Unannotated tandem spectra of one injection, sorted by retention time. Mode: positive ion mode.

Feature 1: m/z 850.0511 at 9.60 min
m/z|intensity
807.997|100
850.045|49
808.997|37
675.998|20
655.975|16
841.910|9
245.938|8
249.000|8
807.867|7
695.981|7
599.755|6
530.676|6
277.954|6
547.643|6
428.210|5
447.424|5
634.611|5
656.959|5
360.932|5
522.635|5
561.974|5
368.706|5

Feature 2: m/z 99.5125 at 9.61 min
m/z|intensity
97.012|100
96.008|78
97.027|45
92.947|42
87.006|34
90.946|30
88.001|28
78.103|24
87.984|22
78.998|20
88.026|16
97.057|11

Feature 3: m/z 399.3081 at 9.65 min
m/z|intensity
399.309|100
397.289|10
314.942|10
373.795|10
356.893|9
335.108|8
337.235|8
129.091|7
350.868|7
333.825|6
115.963|6
240.063|6
349.191|6
355.836|6
367.774|6
176.893|5
217.109|5
296.292|5
378.977|5
83.022|5
83.083|5
90.977|5

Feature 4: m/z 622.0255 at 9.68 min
m/z|intensity
622.033|100
619.434|12
337.103|12
540.015|12
477.982|11
620.374|9
369.969|9
552.764|7
291.945|7
267.943|6
269.940|6
456.008|6
579.335|6
155.909|6
227.928|6
287.954|5
388.758|5
413.975|5
572.953|5
289.935|5
347.760|5
619.483|5

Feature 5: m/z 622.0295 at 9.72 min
m/z|intensity
622.031|100
619.377|8
220.965|7
620.404|7
232.007|6
598.232|6
570.674|6
158.985|6
285.933|6
290.945|6
447.989|6
323.763|5
455.921|5
619.434|5
538.464|5
80.947|5
215.061|5
355.279|4
553.230|4
207.983|4
540.004|4
584.227|4

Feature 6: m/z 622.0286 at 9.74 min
m/z|intensity
622.029|100
204.977|12
523.986|12
558.015|9
619.355|9
587.965|8
439.256|8
354.837|8
272.937|8
477.989|7
175.032|7
389.890|7
620.414|7
245.947|7
364.862|6
620.325|6
98.993|6
243.860|6
331.950|6
539.661|6
556.746|6
560.705|6

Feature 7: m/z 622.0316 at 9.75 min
m/z|intensity
622.025|100
246.920|11
619.374|11
247.913|10
393.967|10
395.968|9
456.695|9
190.958|9
228.913|9
564.689|9
476.997|9
620.385|8
409.808|8
233.010|7
236.874|7
497.721|7
538.700|7
551.518|7
562.906|7
530.822|7
236.918|7
458.824|7

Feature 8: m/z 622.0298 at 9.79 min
m/z|intensity
622.031|100
619.373|22
242.909|9
214.932|9
228.916|9
557.683|9
324.879|8
554.680|8
125.019|8
249.101|8
352.943|8
570.210|8
540.835|7
598.973|7
321.905|7
330.934|7
480.808|7
608.630|7
285.952|6
168.948|6
373.152|6
475.984|6

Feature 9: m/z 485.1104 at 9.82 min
m/z|intensity
485.116|100
361.036|8
258.794|8
330.911|7
418.799|7
435.832|7
137.132|7
251.005|7
477.765|7
322.376|6
300.055|6
482.326|6
437.832|6
154.975|5
224.045|5
101.061|5
204.934|5
348.877|5
457.129|5
460.765|5
373.831|5
393.880|5

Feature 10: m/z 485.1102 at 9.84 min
m/z|intensity
485.112|100
227.040|13
377.166|11
345.181|8
416.862|7
347.887|7
318.091|6
245.272|6
382.716|6
483.402|6
400.806|6
449.253|6
134.988|6
285.859|6
299.086|6
397.814|6
411.835|6
259.211|5
366.775|5
384.779|5
463.804|5
223.060|5

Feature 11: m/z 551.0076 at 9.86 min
m/z|intensity
527.993|100
537.000|74
95.013|32
548.500|25
526.630|20
526.496|19
488.767|18
117.960|17
370.661|17
537.991|17
503.980|16
528.217|15
450.797|14
451.943|14
530.997|14
526.990|14
254.911|13
414.774|13
321.919|12
308.932|12
357.996|12
401.924|11

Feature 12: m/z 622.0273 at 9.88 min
m/z|intensity
622.028|100
540.024|11
619.368|11
263.948|7
620.365|7
247.927|7
540.368|6
565.874|6
392.961|5
350.816|5
333.945|5
262.833|5
269.936|5
536.648|5
545.740|5
443.203|4
510.610|4
414.018|4
527.660|4
210.151|4
350.747|4
500.699|4

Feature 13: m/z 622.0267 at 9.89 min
m/z|intensity
622.028|100
374.823|11
540.018|11
224.996|9
353.960|9
327.972|9
385.270|9
288.019|8
475.989|8
565.155|8
604.821|7
619.366|7
554.677|7
352.828|7
412.973|6
596.994|6
227.923|5
559.579|5
166.967|5
208.956|5
266.954|5
310.994|5

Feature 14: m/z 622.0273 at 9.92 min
m/z|intensity
622.028|100
393.997|15
619.355|13
287.959|13
182.894|12
158.972|12
590.723|11
455.987|11
540.006|11
602.717|11
166.951|10
294.897|10
573.360|9
175.908|9
184.111|9
477.971|9
619.455|9
243.940|8
272.877|8
567.657|8
595.698|8
303.800|8

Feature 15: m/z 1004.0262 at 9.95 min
m/z|intensity
943.996|100
83.022|25
944.995|23
158.962|18
760.529|17
303.346|15
477.678|14
802.698|14
245.004|13
763.517|13
878.471|13
887.449|12
956.039|12
258.918|10
576.795|10
666.809|10
834.806|9
787.916|9
937.456|9
961.977|9
378.340|8
624.573|8

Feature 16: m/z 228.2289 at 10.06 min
m/z|intensity
228.232|100
131.999|15
90.975|14
103.005|13
204.961|11
222.154|11
161.980|11
188.986|11
186.976|10
225.922|10
217.092|9
175.852|9
141.982|8
181.952|8
119.974|8
137.984|8
145.952|8
147.977|8
186.938|8
209.190|8
137.964|7
118.947|7

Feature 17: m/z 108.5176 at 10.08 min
m/z|intensity
98.014|100
86.985|36
85.006|31
98.941|19
106.014|15

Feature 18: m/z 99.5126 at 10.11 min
m/z|intensity
97.010|100
98.009|36
88.004|29
74.938|13
88.025|12
87.003|11
78.000|10

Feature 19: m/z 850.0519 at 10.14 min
m/z|intensity
808.000|100
850.051|26
809.007|16
563.968|12
319.939|9
807.880|8
655.966|6
226.895|6
718.597|6
675.992|6
166.897|6
485.171|6
543.955|6
335.943|5
675.960|5
810.007|5
432.842|5
507.756|5
165.940|5
564.978|5
483.357|4
770.609|4

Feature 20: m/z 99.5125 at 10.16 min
m/z|intensity
97.009|100
88.005|36
97.996|18
89.005|12
96.009|11
90.947|9
86.998|5

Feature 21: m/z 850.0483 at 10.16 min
m/z|intensity
807.992|100
809.018|20
694.004|8
577.608|7
696.004|7
470.651|6
784.533|6
787.194|6
339.936|6
269.934|5
382.889|5
583.986|5
772.434|5
515.986|5
545.975|5
675.971|5
676.995|5
87.045|5
231.099|5
676.010|5
807.901|5
256.908|4

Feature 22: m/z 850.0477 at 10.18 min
m/z|intensity
808.003|100
809.009|32
850.045|26
675.973|13
299.930|8
328.960|6
647.132|6
563.923|6
694.003|6
543.960|5
266.927|5
720.770|5
319.938|5
695.993|5
748.602|5
227.926|5
807.847|5
402.164|4
655.275|4
274.971|4
440.713|4
463.731|4

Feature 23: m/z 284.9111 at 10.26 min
m/z|intensity
261.894|100
259.894|52
279.903|46
262.894|28
228.890|23
241.883|21
203.884|20
265.254|20
233.902|17
261.854|17
245.877|16
253.982|16
115.961|15
283.274|15
263.886|15
242.278|14
251.910|13
260.886|13
123.106|13
135.114|12
112.120|11
222.892|11

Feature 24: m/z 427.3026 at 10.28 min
m/z|intensity
427.303|100
373.658|12
355.849|12
418.796|12
425.224|11
168.869|10
390.833|10
161.076|10
298.807|8
420.747|8
282.907|8
376.809|8
380.835|8
425.285|8
385.235|7
385.163|7
401.784|6
362.772|6
386.740|6
328.741|5

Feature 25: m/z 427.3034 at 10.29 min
m/z|intensity
427.302|100
425.355|20
286.779|12
425.209|12
392.074|11
309.962|10
346.201|10
425.188|10
385.292|9
372.918|9
363.208|8
198.947|7
251.914|7
281.819|7
387.209|7
419.036|7
420.757|7
420.254|7
386.785|6
252.905|6
361.822|6
280.944|5

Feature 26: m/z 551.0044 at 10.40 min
m/z|intensity
119.085|100
115.967|81
536.998|69
539.504|61
538.003|51
117.960|32
133.971|32
528.987|32
531.294|31
266.839|30
297.933|30
508.711|30
548.164|30
239.940|29
246.919|29
529.495|29
101.005|28
206.143|28
454.934|28
506.733|28
115.052|27
404.771|27

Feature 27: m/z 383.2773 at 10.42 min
m/z|intensity
383.275|100
361.810|16
295.879|12
284.815|11
317.826|10
381.236|10
184.006|9
299.801|9
332.313|9
338.332|9
300.946|8
318.819|8
117.957|8
144.026|8
217.156|7
87.044|7
141.960|6
282.274|6

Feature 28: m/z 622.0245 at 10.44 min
m/z|intensity
622.022|100
619.368|28
311.960|17
475.983|17
165.085|15
206.978|13
224.944|13
237.064|13
191.946|12
195.872|12
299.849|11
454.717|11
289.948|10
554.782|10
117.956|9
153.019|9
352.885|9
413.980|9
550.214|9
559.657|9
585.816|9
180.875|9

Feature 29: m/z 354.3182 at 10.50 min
m/z|intensity
331.299|100
354.318|94
95.015|36
349.316|33
156.989|25
314.293|18
306.711|17
310.294|16
323.202|16
163.910|16
321.124|14
332.771|13
332.299|12
226.191|11
352.265|11
139.026|10
216.922|10
324.900|10
83.082|10
288.930|10
318.746|10
113.078|9

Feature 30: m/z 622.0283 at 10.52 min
m/z|intensity
622.026|100
540.007|17
431.652|9
515.331|8
229.053|8
268.983|8
136.984|7
184.891|7
357.059|7
308.936|7
83.019|7
289.946|7
548.733|7
595.675|6
619.341|6
228.912|6
474.701|6
502.674|6
532.782|6
565.959|6
229.958|5
558.024|5

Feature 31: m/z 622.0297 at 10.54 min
m/z|intensity
622.029|100
619.362|15
540.001|11
188.993|8
289.942|8
558.027|8
442.754|7
99.083|7
184.221|7
554.676|7
408.807|7
204.977|6
331.975|6
393.974|6
445.737|6
351.957|6
482.732|6
363.039|6
526.664|6
540.325|5
562.681|5
224.915|5

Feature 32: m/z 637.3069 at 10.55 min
m/z|intensity
637.300|100
581.241|65
525.183|28
337.016|16
523.745|12
379.278|9
393.104|8
394.087|8
296.864|7
152.976|7
542.662|7
633.939|7
330.865|6
196.834|6
633.388|6
573.351|6
133.088|6
432.990|6
572.598|6
599.313|6
326.887|5
378.831|5

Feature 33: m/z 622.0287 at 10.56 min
m/z|intensity
622.029|100
247.976|12
620.379|11
160.106|10
212.916|9
582.652|9
245.919|9
389.011|9
118.095|8
156.985|8
437.910|8
583.188|8
619.362|8
80.931|8
282.281|8
395.969|8
128.950|7
620.303|7
252.932|7
202.007|7
373.739|7
603.892|7

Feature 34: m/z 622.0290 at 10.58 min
m/z|intensity
622.027|100
331.947|12
248.123|10
539.870|9
255.007|8
270.941|8
455.980|8
475.983|8
619.376|8
393.968|8
579.714|8
288.911|8
577.737|8
574.697|7
285.956|7
203.081|7
444.059|7
484.809|7
290.985|6
500.330|6
562.997|6
620.405|6

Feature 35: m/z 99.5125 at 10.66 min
m/z|intensity
97.010|100
88.005|35
87.004|16
98.008|10
74.939|8
87.981|6
96.009|6
92.947|5
91.964|4

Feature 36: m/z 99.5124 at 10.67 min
m/z|intensity
97.010|100
88.005|17
96.009|9
79.998|7
98.005|7
76.935|3

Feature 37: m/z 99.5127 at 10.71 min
m/z|intensity
97.010|100
88.004|28
74.935|17
76.039|12
88.026|11
89.007|11
87.005|7
92.950|7
97.116|7

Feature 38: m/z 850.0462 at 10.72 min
m/z|intensity
807.999|100
850.049|35
543.959|11
809.009|11
563.963|8
247.930|6
807.891|6
451.955|5
444.160|5
675.989|5
584.971|4
739.365|4
185.073|4
452.944|3
544.952|3
669.909|3
451.923|3
280.796|3
668.781|3

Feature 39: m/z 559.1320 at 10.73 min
m/z|intensity
559.131|100
357.070|8
373.077|5
224.061|4
372.113|4
374.103|4
464.693|3
287.008|3
252.859|3
371.104|3
223.068|3
526.418|3
208.983|3
115.075|2
156.986|2
87.045|2
466.715|2
451.117|2
115.053|2
232.171|2
250.894|2
414.769|2

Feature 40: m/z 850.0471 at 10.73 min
m/z|intensity
808.000|100
850.050|24
809.006|17
807.927|16
675.970|13
471.966|11
808.090|8
411.938|7
655.972|7
245.937|7
319.930|6
543.967|6
523.948|6
807.816|6
254.969|6
339.939|5
203.130|5
173.990|4
786.508|4
186.963|4
320.930|4
297.970|4

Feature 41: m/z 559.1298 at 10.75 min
m/z|intensity
559.132|100
373.109|5
224.061|4
372.100|3
557.395|3
371.097|3
301.051|3
223.070|2
357.061|2
233.182|2
475.669|2
182.990|2
244.930|2
393.729|2
516.802|2
412.769|2
225.059|2
227.044|2
297.088|2
224.032|2
359.082|2
303.014|1

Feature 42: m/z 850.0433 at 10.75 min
m/z|intensity
807.996|100
850.048|47
808.993|29
675.980|26
655.982|13
693.980|8
727.147|8
807.882|8
249.021|7
471.948|7
809.045|7
500.997|7
342.935|6
832.467|6
749.857|6
186.948|5
203.971|5
244.927|5
558.635|5
612.737|5
87.042|5
319.927|5

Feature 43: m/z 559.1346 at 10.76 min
m/z|intensity
559.132|100
223.064|7
373.108|7
441.849|4
439.766|3
299.070|3
373.037|3
547.502|2
456.886|2
545.433|2
283.027|2
518.980|2
224.053|2
301.060|2
225.070|2
324.807|2
96.877|2
427.741|2
541.946|2
298.076|2
375.074|2
554.681|2

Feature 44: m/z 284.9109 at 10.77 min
m/z|intensity
261.893|100
279.906|72
281.900|40
228.895|30
256.894|29
251.915|26
283.264|24
233.903|23
174.090|22
259.905|20
241.145|19
234.898|16
278.914|15
218.863|14
233.940|14
238.878|14
243.278|14
235.898|13
133.958|13
213.896|13
237.886|13
212.900|12

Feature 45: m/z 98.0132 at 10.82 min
m/z|intensity
87.006|100
92.951|33
98.011|25

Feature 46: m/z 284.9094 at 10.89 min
m/z|intensity
261.898|100
279.904|62
228.892|31
115.966|23
215.890|19
233.898|19
280.909|19
239.883|17
194.865|16
238.878|16
222.857|15
264.180|15
109.099|14
235.895|14
220.864|12
129.068|11
283.252|11
283.164|10
152.963|10
241.887|10
242.286|10
256.888|10

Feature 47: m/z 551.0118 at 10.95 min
m/z|intensity
537.010|100
538.000|76
527.990|60
528.494|58
539.508|46
115.962|42
133.971|41
526.997|32
200.126|31
317.941|30
269.941|29
545.970|29
203.148|27
476.289|26
507.178|26
529.712|26
184.887|26
175.115|25
526.502|25
537.494|25
267.945|24
507.241|22

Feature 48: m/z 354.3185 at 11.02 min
m/z|intensity
331.300|100
354.321|87
75.025|22
332.302|21
145.108|19
190.016|19
95.013|17
107.052|15
134.999|15
101.043|14
111.120|14
248.212|14
148.924|13
189.955|13
103.062|12
331.981|12
351.844|11
117.075|11
226.939|11
333.295|11
318.091|9
330.825|9

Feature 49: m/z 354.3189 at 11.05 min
m/z|intensity
354.317|100
331.303|58
314.288|17
349.310|14
313.287|11
175.147|8
332.311|7
351.826|7
147.085|7
320.719|7
77.004|6
236.932|6
246.913|6
333.824|6
311.078|6
115.057|6
138.058|6
331.254|6
97.100|5
222.905|5
352.224|5
133.091|5

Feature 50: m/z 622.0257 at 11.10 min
m/z|intensity
215.148|100
619.358|96
620.373|94
82.944|78
185.948|76
481.563|68
83.083|65
535.313|65
301.173|63
162.911|61
608.323|56
209.037|52
270.889|52
464.799|52
316.907|50
377.265|50
132.036|48
226.979|48
244.930|48
282.846|48
373.974|48
254.920|46

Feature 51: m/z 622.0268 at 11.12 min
m/z|intensity
622.023|100
619.361|21
554.607|14
415.966|11
620.369|11
393.970|10
401.256|10
437.271|10
599.001|9
611.339|9
331.954|8
185.113|7
558.030|7
232.921|7
399.230|7
446.657|7
515.321|6
285.059|6
612.839|6
162.907|6
527.353|6
456.006|6

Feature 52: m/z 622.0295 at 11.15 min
m/z|intensity
622.026|100
619.369|33
244.933|12
558.018|12
117.089|11
539.995|9
175.137|8
278.827|8
243.938|8
455.987|8
248.906|7
292.923|7
554.647|7
332.750|7
433.969|7
422.700|7
463.758|7
538.013|7
246.894|6
304.877|6
618.398|6
246.915|6

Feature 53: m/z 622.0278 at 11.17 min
m/z|intensity
622.029|100
87.042|18
619.370|17
620.373|14
619.428|12
351.961|9
561.531|8
246.924|6
258.818|6
267.150|6
291.179|6
413.973|6
477.985|6
385.167|6
364.326|6
204.978|6
287.945|6
541.568|6
205.005|5
205.980|5
248.916|5
374.653|5

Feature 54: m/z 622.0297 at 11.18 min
m/z|intensity
622.025|100
619.358|32
620.407|17
203.994|11
402.928|10
178.095|9
477.962|9
157.106|9
398.971|7
445.736|7
454.716|7
556.661|7
619.439|7
245.173|7
554.734|7
478.940|6
80.946|6
265.946|6
349.974|6
396.264|6
98.982|6
149.129|6

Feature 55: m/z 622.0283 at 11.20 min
m/z|intensity
622.025|100
619.365|16
331.960|15
558.005|12
548.765|9
540.005|9
593.693|9
302.200|8
119.883|8
216.919|8
312.910|8
444.275|8
560.760|8
246.927|7
294.955|7
620.374|7
175.098|7
478.018|7
80.945|7
447.720|7
467.957|6
587.071|6

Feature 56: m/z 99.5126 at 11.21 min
m/z|intensity
97.010|100
88.003|30
98.006|22
96.986|6
92.948|5

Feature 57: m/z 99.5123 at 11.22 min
m/z|intensity
97.010|100
88.004|21
98.007|18
83.998|8
92.953|8
78.996|7
97.071|5

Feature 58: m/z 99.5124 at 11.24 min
m/z|intensity
97.009|100
89.001|34
98.006|30
88.004|29
91.006|13
74.937|9
92.947|9

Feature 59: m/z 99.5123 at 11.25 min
m/z|intensity
97.009|100
88.007|17
74.937|10
88.995|7
90.028|7
79.001|6
92.945|5

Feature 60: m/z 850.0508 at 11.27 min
m/z|intensity
808.003|100
850.045|65
808.998|22
655.997|7
695.997|6
523.958|6
245.935|6
675.979|6
452.951|5
731.547|5
810.006|5
693.928|5
847.585|5
82.946|4
431.937|4
773.100|4
563.967|4
587.541|4
655.958|4
87.051|4
218.157|4
212.909|4

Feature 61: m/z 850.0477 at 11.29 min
m/z|intensity
808.003|100
850.051|58
808.999|21
563.965|11
810.029|10
227.930|8
675.985|6
245.943|6
695.985|6
543.974|5
806.701|5
83.021|5
185.951|5
253.986|4
561.547|4
656.000|4
87.042|4
693.977|4
764.083|4
673.996|4
439.989|4
715.625|4

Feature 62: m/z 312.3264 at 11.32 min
m/z|intensity
312.330|100
228.869|8
174.896|6
88.072|6
77.008|6
151.066|6
274.879|5
310.306|5
186.875|5
268.974|4
270.283|4
113.027|4
238.896|4
269.876|3

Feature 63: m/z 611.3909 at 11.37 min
m/z|intensity
611.389|100
609.411|17
608.916|15
87.044|8
81.031|4
203.128|3
287.181|2
117.087|2
345.230|2
356.091|2
158.966|2
268.876|2
287.689|2
475.307|2
82.946|2
399.230|2
372.712|2
520.658|2
397.266|2
607.904|2
588.883|2
200.120|2

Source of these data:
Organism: Mus musculus
Mass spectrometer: Bruker impact HD (Q-TOF)
Study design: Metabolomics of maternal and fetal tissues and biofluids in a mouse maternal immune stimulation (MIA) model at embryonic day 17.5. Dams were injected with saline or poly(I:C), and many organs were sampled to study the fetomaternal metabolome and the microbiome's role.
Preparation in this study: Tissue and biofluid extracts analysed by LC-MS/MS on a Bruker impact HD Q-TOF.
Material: urine
Time: embryonic day 17.5
Treatment: poly(I:C) (maternal immune stimulation)
Study: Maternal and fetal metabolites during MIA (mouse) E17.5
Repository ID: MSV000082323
